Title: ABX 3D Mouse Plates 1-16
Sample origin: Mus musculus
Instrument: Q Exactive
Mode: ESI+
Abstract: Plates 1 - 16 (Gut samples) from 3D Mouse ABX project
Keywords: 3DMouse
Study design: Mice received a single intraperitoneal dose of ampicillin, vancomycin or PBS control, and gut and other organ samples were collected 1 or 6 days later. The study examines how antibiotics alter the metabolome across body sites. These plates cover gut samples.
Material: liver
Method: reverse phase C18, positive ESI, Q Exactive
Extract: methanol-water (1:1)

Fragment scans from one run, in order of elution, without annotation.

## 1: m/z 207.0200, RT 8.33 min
(102.9565 1),(115.9643 100),(116.9724 7),(133.9749 36),(138.9802 2),(156.9911 4),(165.9914 6),(184.0019 11)

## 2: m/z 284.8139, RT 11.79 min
(80.9483 46),(90.9768 14),(119.9201 5),(240.2328 100)

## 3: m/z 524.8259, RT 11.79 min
(64.9779 3),(74.8869 2),(75.0586 2),(184.8890 100),(185.8885 3),(203.2393 2),(252.8767 78),(320.8636 33)

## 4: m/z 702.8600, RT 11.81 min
(90.9768 53),(128.1114 8),(158.9641 40),(169.0201 7),(216.8966 8),(226.9526 100),(437.2515 8)

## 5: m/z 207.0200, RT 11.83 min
(84.9455 1),(102.9565 1),(113.9635 2),(115.9642 100),(116.9723 6),(133.9747 34),(138.9801 1),(142.9749 1),(156.9908 4),(165.1132 1)
(165.9910 7),(184.0016 10)
